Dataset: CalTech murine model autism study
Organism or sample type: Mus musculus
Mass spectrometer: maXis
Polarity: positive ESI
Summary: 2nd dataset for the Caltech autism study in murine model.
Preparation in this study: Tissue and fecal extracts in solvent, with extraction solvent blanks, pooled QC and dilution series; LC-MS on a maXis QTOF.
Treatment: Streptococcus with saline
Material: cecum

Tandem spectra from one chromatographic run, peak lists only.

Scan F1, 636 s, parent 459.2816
459.2858,100
457.2719,38
457.3416,30
134.9825,15
441.2325,12
349.0846,11
127.1104,10
95.0865,9
139.8904,9
252.9677,9
169.0255,8
173.0935,8
291.1961,8
425.3150,8

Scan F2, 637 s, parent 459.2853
459.2870,100
457.3279,15
457.2720,10
298.2604,10
457.4275,10
134.9842,10
289.7041,10
265.0028,9
348.0991,8
387.1160,8
259.0926,8
390.9218,8
106.0635,7
162.9124,7

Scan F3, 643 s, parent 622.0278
622.0265,100
619.3657,28
287.9512,13
264.2633,12
620.3517,10
539.9940,9
178.0043,9
243.9433,9
276.8899,9
383.3831,8
475.1739,8
311.9601,8
137.0632,7
370.2306,7

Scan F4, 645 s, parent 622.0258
622.0315,100
540.0096,25
619.3707,24
186.0545,18
620.3712,17
204.0892,15
245.9314,14
256.0735,13
126.0551,13
299.2525,13
148.9714,12
559.4841,12
602.5236,11
619.2401,11

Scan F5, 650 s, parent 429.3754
165.0918,100
166.0905,12
427.3036,10
429.3702,7
205.1259,7
179.1087,5
137.1022,5
165.0594,4
427.3663,4
119.0866,3
83.0831,3
409.3675,3
166.0594,3
203.1263,3

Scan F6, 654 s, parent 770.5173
510.4900,100
511.4918,36
770.5126,12
298.2700,6
512.4999,6
492.4804,5
256.2656,5
312.2887,4
474.4670,2
280.2653,2
529.5082,2

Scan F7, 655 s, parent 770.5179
510.4894,100
511.4926,36
492.4765,11
770.5190,9
512.4924,8
280.2670,4
312.2828,4
238.2538,3
298.2794,3
511.4391,3
255.2528,2

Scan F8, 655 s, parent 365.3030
365.3007,100
363.2397,10
348.3367,10
125.0976,10
215.0412,9
297.2752,9
283.2609,8
155.0065,8
306.8492,8
291.1264,7
340.2233,5

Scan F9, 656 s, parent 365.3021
365.3061,100
363.3138,18
363.2779,16
210.1440,16
347.3021,14
228.9380,14
86.1042,13
363.3486,13
346.3426,12
163.1452,11
323.1928,11
363.2197,9
184.8668,8
168.9814,8

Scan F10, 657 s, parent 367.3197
365.3034,100
367.3208,99
349.3612,11
365.2141,9
365.1261,8
175.1530,6
365.0518,6
356.7790,6
163.1405,6
277.1422,6
133.0997,6
299.2536,5
310.2600,5
254.2417,5

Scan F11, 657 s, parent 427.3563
427.3602,100
411.3620,20
367.3287,13
425.2989,13
397.2315,12
279.2108,11
132.9918,10
366.3301,10
282.2031,10
303.1979,9
245.1501,9
133.1028,9
207.0062,9
131.0861,8

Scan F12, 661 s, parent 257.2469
257.2494,100
161.0931,16
223.9241,15
81.0703,13
203.8768,13
210.8822,12
101.0600,12
90.0545,10
248.8931,10
124.0816,8
242.1006,7
89.0561,6
192.8903,6
233.8958,5

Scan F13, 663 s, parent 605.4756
605.4758,100
307.2224,12
321.2394,9
603.4009,6
603.3615,6
307.1907,4
208.9223,3
588.4561,2
322.2454,2
206.0627,2
92.0588,2
298.1974,2
464.1584,2
125.0505,1

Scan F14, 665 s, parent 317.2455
317.2430,100
173.0897,21
298.3159,19
131.0614,15
175.1445,15
284.2076,15
202.2358,14
303.9216,12
289.1075,11
229.9009,11
149.1309,10
238.8967,10
239.2288,9
315.1951,8

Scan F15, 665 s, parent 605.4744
605.4709,100
603.3951,19
285.0140,15
463.3255,14
307.2175,10
397.3821,10
588.4411,8
282.2897,7
602.5197,7
187.1119,7
372.3086,7
589.4694,7
204.1760,7
366.2655,7

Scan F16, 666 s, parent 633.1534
633.1518,100
87.0450,16
371.1046,10
299.0612,9
373.1059,7
355.0658,7
225.0603,6
372.1080,6
215.1406,6
374.0982,6
373.0644,5
269.0093,5
447.1174,5
302.0640,5

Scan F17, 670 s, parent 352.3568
352.3575,100
331.3012,7
293.2859,5
350.3050,4
151.1512,4
174.0083,3
219.0145,3
313.3027,3
88.1127,3
182.0850,3
254.2445,3
308.9246,3
83.0840,3
157.0011,3

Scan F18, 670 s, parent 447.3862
447.3902,100
183.0407,19
169.0878,19
365.2289,17
431.3929,17
203.0273,15
386.3498,15
166.1013,14
300.8174,13
307.3010,13
125.0948,13
337.2802,12
235.1643,12
145.0995,11

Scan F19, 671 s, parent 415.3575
415.3533,100
119.0852,11
173.0924,10
284.1283,10
140.0387,10
217.0853,9
365.1353,9
121.1007,9
128.0613,9
175.1146,8
173.1331,8
216.1419,8
266.0223,8
273.1439,8

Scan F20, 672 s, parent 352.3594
352.3545,100
88.1123,34
156.1393,16
147.0856,15
331.2980,13
136.1188,8
181.0187,8
310.0359,7
350.2677,7
131.0869,7
162.1344,7
349.9063,7
312.2911,6
124.0842,6

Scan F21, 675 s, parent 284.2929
284.2963,100
242.2862,20
261.8978,18
246.7535,18
251.9073,18
127.9748,17
278.1642,16
277.8990,13
116.9714,13
279.9092,13
82.0668,12
215.8965,12
243.8929,12
241.2608,11

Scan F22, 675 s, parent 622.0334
622.0292,100
619.3672,27
620.3613,18
455.9903,12
540.0020,12
256.9571,10
477.9900,10
619.4948,9
619.3059,8
311.1596,8
381.3097,8
183.0895,8
190.9009,8
246.9300,7

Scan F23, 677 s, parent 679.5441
538.5194,100
679.5403,35
539.5187,28
677.4079,14
184.0739,10
520.5099,8
224.7915,4
326.3047,4
599.3900,3
540.5294,3
515.4687,3
670.7531,3
641.5015,3
521.5117,3

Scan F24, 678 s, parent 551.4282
551.4238,100
119.0856,40
135.1163,38
549.2881,34
133.1022,32
147.1203,30
175.1471,30
209.1292,28
187.1530,26
109.1017,22
259.2041,21
271.2080,21
137.0609,20
255.2023,20

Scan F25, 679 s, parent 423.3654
423.3650,100
203.1796,32
81.0706,30
109.1033,23
161.1327,21
145.0994,20
201.1672,19
177.1680,18
189.1666,17
311.1423,16
129.0777,14
193.1261,14
261.2261,14
93.0780,14

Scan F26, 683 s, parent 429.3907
109.1021,100
427.2959,61
427.3567,23
127.1130,16
393.3761,13
159.1146,12
410.2917,11
394.3944,11
229.2336,10
411.3642,9
83.0827,8
412.3873,7
115.0541,7
161.1020,7

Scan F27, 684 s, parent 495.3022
495.2984,100
238.7607,3
269.1422,2
168.0648,2
418.2751,2
293.1534,2
263.2298,2
387.7365,2
281.1135,2
334.8319,2
192.0831,2
374.9920,2
284.1294,2
286.0345,2

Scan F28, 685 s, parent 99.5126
97.0093,100
99.5128,67

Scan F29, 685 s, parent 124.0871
124.0868,100
78.0334,8

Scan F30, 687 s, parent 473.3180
473.3210,100
361.1938,79
249.0697,64
417.2532,51
305.1307,39
250.0694,22
471.3292,22
306.1341,12
361.1367,9
418.2660,8
372.2595,8
385.3726,6
168.8986,6
284.8236,5

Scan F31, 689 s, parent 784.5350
524.5048,100
525.5102,32
312.2906,13
784.5347,11
238.2509,9
184.0757,8
526.5073,8
522.4863,6
506.4886,6
523.4857,4
782.4777,4
266.2785,4
507.4981,4
524.4448,4

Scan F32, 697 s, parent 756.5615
756.5602,100
754.0378,3
184.0702,2
754.5279,2
502.3441,2
753.5150,2
376.2252,1
302.1824,1
594.5093,1
711.9636,1
455.3807,1
299.1371,1
705.0211,1
310.2005,1

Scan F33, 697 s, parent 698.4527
698.4540,100
695.9766,26
696.4756,24
87.0443,8
203.1286,5
675.9684,5
675.4499,4
258.1600,4
646.9259,3
341.1846,3
331.2171,3
533.3365,3
690.4689,2
184.0669,2

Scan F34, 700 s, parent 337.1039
337.1044,100
207.1084,23
335.2602,23
335.2192,16
129.1273,15
83.0873,13
203.0757,13
332.8897,13
312.3282,12
265.0060,11
319.2903,11
266.2900,11
218.8660,10
196.0533,9

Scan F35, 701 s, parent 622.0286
622.0296,100
619.3676,24
620.3593,21
573.3740,16
247.9322,14
175.1331,13
620.4453,12
618.4187,10
565.4755,9
208.9272,9
218.9213,9
302.2023,9
253.0285,9
495.3866,9

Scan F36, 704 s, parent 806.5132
806.5134,100
546.4907,35
283.0209,29
547.4915,20
334.2788,9
640.7421,7
144.9836,7
802.5081,6
115.0779,6
233.1760,6
565.4883,6
401.3024,5
803.5200,5
804.6125,5

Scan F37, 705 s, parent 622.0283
622.0288,100
620.3668,15
540.0093,14
619.3751,12
573.3609,10
250.9708,8
289.3215,7
329.9402,7
301.2441,7
475.9853,7
329.9189,6
524.5021,6
618.4413,6
177.1128,6

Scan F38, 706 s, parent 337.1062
337.1031,100
81.0691,91
201.1643,60
277.8797,60
268.1507,57
285.7044,55
319.3440,55
240.0625,53
295.1999,53
168.0356,47
319.1930,43
335.2262,38
318.1426,30
284.2889,26

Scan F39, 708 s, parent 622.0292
622.0278,100
619.3640,31
620.3637,25
317.0647,12
573.3611,9
257.1561,9
111.1195,8
353.2312,8
175.1334,8
557.9834,8
491.0408,7
199.9276,7
176.1323,6
193.1040,6

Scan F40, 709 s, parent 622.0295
622.0281,100
619.3680,46
540.0071,16
620.3696,15
618.4069,14
458.2869,13
619.4637,13
118.9048,10
245.9364,10
395.1342,10
232.9211,9
370.9596,9
524.4915,9
183.0503,9

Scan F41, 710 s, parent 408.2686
387.7546,100
389.2554,31
388.7576,31
397.2605,25
388.2545,23
396.7581,19
408.2679,17
101.0238,17
367.7811,13
183.0319,12
395.2558,12
398.2685,12
295.8951,11
386.2501,11

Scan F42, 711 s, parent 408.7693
387.7585,100
388.2578,77
388.7578,30
396.7563,25
389.2589,17
240.0584,13
174.0422,12
386.2607,12
216.0264,11
365.3356,11
226.0333,10
285.2233,10
316.1372,10
386.7679,10

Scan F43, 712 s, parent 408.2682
387.7537,100
388.7534,32
396.7596,24
397.7552,18
388.2574,18
397.2646,17
388.2271,16
389.2524,15
406.3222,14
91.0389,8
185.0492,7
387.3795,6
398.2645,6
235.9822,6

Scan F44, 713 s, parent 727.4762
727.4752,100
725.4915,17
725.0013,17
87.0452,9
704.9670,4
704.4691,4
725.4365,4
538.5242,3
725.1521,3
539.5234,2
675.4658,2
724.1407,2
724.7939,2
593.3740,2

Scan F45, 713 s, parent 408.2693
387.7567,100
388.7561,46
388.2579,25
397.2710,22
396.7495,13
397.7616,11
127.0413,10
195.0667,10
389.2476,10
200.9639,9
226.0298,9
397.7091,8
201.9996,8
202.0375,8

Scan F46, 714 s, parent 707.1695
707.1674,100
87.0452,28
373.0993,19
357.0639,14
356.0700,12
299.0659,10
372.1005,8
117.0907,8
175.1369,8
223.0678,8
355.0760,8
431.0856,8
446.1151,8
287.0115,8

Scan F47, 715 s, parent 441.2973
441.3008,100
420.7478,18
419.2350,16
429.7310,12
391.1577,11
420.7055,10
431.2015,9
163.1086,9
420.9250,9
422.7185,9
318.2818,8
428.7323,8
431.2385,8
439.2437,8

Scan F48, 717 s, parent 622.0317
622.0292,100
619.3632,51
524.4976,30
620.3950,16
620.3629,14
619.4816,14
393.9809,13
157.1236,12
540.0027,12
402.2517,11
224.8812,9
87.0457,8
578.4210,8
284.8179,8

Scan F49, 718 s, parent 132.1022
132.1000,100
97.0118,37
86.0974,36
115.9626,22
87.1005,13
111.0217,13
99.1317,10
103.9841,10
112.0191,10
88.0052,8
109.0199,7
126.9678,7
106.0148,7
107.0118,7

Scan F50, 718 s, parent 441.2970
441.3022,100
421.2347,15
420.7314,14
355.3033,13
421.7262,13
299.2435,12
83.0847,8
439.3818,8
95.0773,8
124.1213,8
221.1906,8
235.2136,7
350.0641,7
309.1193,7

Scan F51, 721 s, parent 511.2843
142.9377,100
511.2910,15
386.2718,11
160.9294,11
509.5793,8
257.1287,7
142.9010,6
428.9252,6
473.0393,6
382.9991,6
133.0849,6
249.0225,6
301.2136,6
480.3527,6

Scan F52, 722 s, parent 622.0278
622.0272,100
619.3679,60
524.5043,31
620.3912,12
619.4433,11
620.5039,10
477.9934,9
618.9353,8
506.4903,8
524.4564,7
528.3079,7
329.9582,7
525.4944,7
507.4894,7

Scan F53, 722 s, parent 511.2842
142.9383,100
511.2830,42
269.2589,11
508.5780,9
247.0188,8
386.2591,8
137.0622,8
385.9980,7
443.3459,7
144.0699,7
223.0899,7
272.2830,7
388.2943,6
135.1123,6

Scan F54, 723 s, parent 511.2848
142.9384,100
511.2806,30
160.9524,17
144.9428,8
221.1117,7
341.1280,6
133.0640,6
365.3103,5
421.2059,5
493.7352,5
237.2167,5
150.9695,5
199.1661,5
494.2135,5

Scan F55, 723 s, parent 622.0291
622.0330,100
524.5050,19
619.3671,17
620.3672,14
619.4386,10
539.9994,10
620.4281,9
317.0789,8
476.0037,8
477.9853,8
368.8896,7
154.0826,7
164.9206,6
288.9013,6

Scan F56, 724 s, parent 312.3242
203.0375,100
310.3206,94
135.9769,82
139.9863,76
174.9974,76
265.2545,64
270.2681,61
282.9138,61
244.0751,58
310.2942,55
269.1039,48
213.0681,42

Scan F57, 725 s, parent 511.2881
142.9385,100
511.2895,29
160.9507,19
111.1205,12
134.0626,10
217.0956,10
278.1178,9
309.2787,9
95.0730,9
208.0938,9
184.2096,9
300.2410,9
241.2169,8
257.1742,8

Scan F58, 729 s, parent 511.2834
142.9372,100
160.9527,12
508.5836,7
509.4616,7
186.0915,6
362.3349,6
481.3066,6
457.3044,6
117.9579,6
157.1241,6
511.2777,6
376.0458,6
215.0300,5
496.4573,5

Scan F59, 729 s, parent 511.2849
142.9388,100
270.2805,12
511.2827,11
279.1349,9
267.2615,7
202.1234,6
299.0947,6
115.0729,6
385.2139,6
282.2842,6
189.0650,5
268.0003,5
281.2711,5
337.2759,5

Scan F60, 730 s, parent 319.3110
319.3112,100
317.1283,11
239.9952,8
135.0945,7
128.9638,6
163.1250,6
244.0545,6
306.0553,6
136.9860,6
300.2715,6
116.0723,5
263.0950,5
137.1069,5
184.8930,5

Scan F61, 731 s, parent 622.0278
622.0313,100
619.3585,21
117.0902,13
524.4963,12
619.5413,11
620.4014,10
87.0441,10
455.9917,10
102.0984,8
620.5225,8
397.2763,8
265.9434,7
393.9831,7
618.5230,7

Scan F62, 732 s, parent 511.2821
142.9380,100
160.9483,28
511.2778,21
144.9367,16
269.2475,11
509.4409,10
424.2737,8
410.2625,8
169.9998,8
508.4478,7
509.2471,7
133.0889,7
331.1131,7
496.4801,7

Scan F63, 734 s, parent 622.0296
622.0294,100
619.3647,38
620.3632,17
524.5105,15
619.5148,15
245.9354,11
620.5157,10
311.9492,9
573.3548,9
112.1202,8
101.0746,7
369.3494,7
558.0158,7
185.9512,7

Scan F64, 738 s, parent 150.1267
150.1277,100
133.0267,11
80.9330,5

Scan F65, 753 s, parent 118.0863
118.0863,100
94.9442,2

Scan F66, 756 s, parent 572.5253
572.5204,100
282.2792,29
264.2699,26
554.5044,26
300.2873,21
555.5248,16
265.2530,15
536.4980,14
318.3009,12
215.1458,9
283.2802,9
135.1138,8
163.1445,7
272.2577,7

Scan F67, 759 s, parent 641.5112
641.5165,100
294.2419,93
237.2231,66
623.5040,58
295.2451,48
266.2467,41
145.0614,36
536.4708,32
399.2890,32
381.2747,32
639.4216,23
106.0482,22
624.4952,21
330.2719,16

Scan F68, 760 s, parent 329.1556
329.1578,100
263.8906,21
327.2574,19
281.8960,18
197.1321,17
263.8661,12
222.8196,10
282.2774,10
212.8836,10
115.9593,9
124.0842,9
281.8507,9
284.0750,9
222.8477,8

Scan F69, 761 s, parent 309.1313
309.1297,100
270.2803,11
255.8828,10
85.0905,9
220.8598,8
247.0302,8
245.1157,8
299.0335,8
267.0533,7
83.0857,7
264.1008,6
140.9003,5
271.1496,5

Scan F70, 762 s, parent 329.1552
329.1574,100
281.9015,32
245.8865,17
327.1448,13
230.8906,12
327.2029,12
264.8847,11
235.8929,10
176.9929,10
240.1121,10
264.8475,10
323.0731,10
202.9833,10
284.1724,10

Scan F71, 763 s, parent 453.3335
453.3347,100
187.0378,53
188.0326,4
298.7052,3
104.9938,3
257.1859,3
109.0974,2
183.0083,2
393.1510,2
231.1094,2
246.8096,2
283.0906,2
450.2272,2
179.0901,2

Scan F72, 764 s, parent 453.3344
453.3353,100
187.0370,53
188.0335,5
205.0495,3
187.0146,3
189.0378,3
161.1356,3
275.0551,3
285.3055,3
286.9819,2
186.8739,2
243.0941,2
211.8551,2
224.1242,2

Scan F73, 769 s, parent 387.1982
385.3481,100
387.2008,68
385.2589,30
109.0616,10
257.9633,8
368.3379,8
121.0676,7
342.7698,7
124.1047,6
81.0720,6
314.8563,6
163.9672,5
227.0868,5
137.1326,5

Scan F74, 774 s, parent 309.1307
309.1317,100
220.1426,16
270.2997,16
302.1196,13
240.0951,12
270.8848,11
90.9596,10
221.1268,10
307.0519,9
197.0907,8
269.9943,7
289.2736,7
269.7153,5

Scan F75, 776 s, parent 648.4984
630.4845,100
648.5026,90
615.4670,59
631.5006,48
349.1669,32
364.1889,30
336.1600,23
362.1734,23
646.4326,17
352.1866,17
632.4631,16
202.1212,15
351.1834,14
614.4725,13

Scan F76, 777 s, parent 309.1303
309.1326,100
242.9228,15
307.1853,12
206.8043,10
115.9661,9
271.1746,9
265.1009,8
307.2175,8
116.9959,6

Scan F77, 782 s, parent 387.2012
387.2003,100
385.2603,68
385.2950,35
341.2019,11
225.2150,9
145.0343,9
385.1330,8
338.3277,7
369.0556,7
371.2708,7
342.1976,6
83.0899,6
347.1723,5
203.0656,5

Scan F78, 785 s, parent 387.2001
387.1978,100
385.2552,85
385.2906,29
99.1180,13
93.0718,12
283.1558,11
369.1500,10
147.0786,9
166.0447,9
345.0170,8
369.2223,8
341.1351,7
383.6515,7
295.1878,7

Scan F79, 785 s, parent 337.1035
337.1035,100
335.2226,21
171.0661,18
335.2536,14
179.0914,14
319.2095,14
214.8700,13
278.1142,13
319.2954,13
81.0711,12
281.0653,11
321.2906,11
117.0611,10
317.1314,10

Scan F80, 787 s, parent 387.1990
387.1986,100
385.2512,32
385.2874,14
340.3503,10
339.3416,9
218.8437,7
216.9267,7
385.1665,6
341.1989,5
189.1601,5
329.1486,5
385.1962,5
384.7022,5
148.9676,4

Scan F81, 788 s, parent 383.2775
383.2791,100
186.1055,16
83.0859,15
112.9531,12
242.2852,12
359.7950,11
243.2384,11
237.1596,10
87.0443,9
223.2101,9
341.1911,9
341.3693,8
381.2252,8
339.2460,8

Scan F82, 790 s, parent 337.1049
337.1078,100
335.2143,13
335.1836,10
324.7056,9
97.1001,9
143.9861,8
179.0766,8
181.0941,8
335.1458,8
149.0926,7
233.1943,7
319.1467,7
319.9285,6
293.1658,6

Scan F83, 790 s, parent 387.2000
387.2004,100
385.2552,71
184.8911,11
341.1941,9
371.3015,7
90.9762,6
225.0609,6
327.0631,6
314.2210,6
339.3425,5
301.2709,4
385.3214,4
345.1089,4
224.0613,3

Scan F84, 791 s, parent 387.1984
387.1980,100
385.2596,57
385.2073,11
341.1943,10
339.3448,9
385.3527,9
227.0435,7
375.2282,7
205.1224,7
385.1438,7
292.0843,6
295.1835,6
114.0930,5
298.1913,5

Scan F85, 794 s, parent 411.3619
411.3669,100
175.1120,9
189.1227,9
218.1993,9
109.0986,9
275.2758,9
169.0280,8
327.2756,8
135.1187,8
97.0668,7
113.1006,7
200.1983,7
83.0877,7
184.8901,7

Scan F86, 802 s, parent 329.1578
253.9087,100
263.8936,68
282.9011,47
194.8694,46
327.2567,46
240.8747,44
275.2017,42
245.8731,39
265.8856,39
282.2844,37
283.1477,37
264.8806,36
80.9457,34
217.8862,34

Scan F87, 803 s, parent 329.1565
329.1586,100
281.8949,17
280.8999,17
313.2855,14
283.1540,14
219.9019,13
271.0920,11
264.9109,11
283.9012,11
263.8811,10
286.3099,9
178.8709,9
327.2780,8
202.1220,8

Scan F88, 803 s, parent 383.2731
383.2723,100
345.3252,17
365.2101,16
283.1534,14
381.2599,13
152.1561,13
215.1822,13
165.0661,12
203.1273,12
221.2336,12
380.9832,12
319.1356,11
252.0490,10
87.0457,10

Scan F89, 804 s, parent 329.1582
329.1558,100
281.9112,22
327.3529,15
327.2621,14
327.1613,12
121.0584,11
286.9730,11
284.8230,10
258.8908,9
177.0427,9
283.1556,9
125.1018,8
263.8839,8
327.2306,8

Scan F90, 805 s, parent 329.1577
329.1570,100
310.2243,14
281.8996,10
102.0774,10
117.0544,9
247.8828,9
263.7498,8
174.9897,8
219.8978,8
244.8719,8
222.8520,7
263.8857,7
165.0400,6
149.0531,6

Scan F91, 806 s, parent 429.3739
429.3701,100
165.0900,65
427.3044,45
191.1058,12
166.0946,9
317.2473,7
219.1373,6
164.0815,6
205.1246,6
163.1115,5
233.1515,5
111.1198,5
189.1234,5
427.2622,4
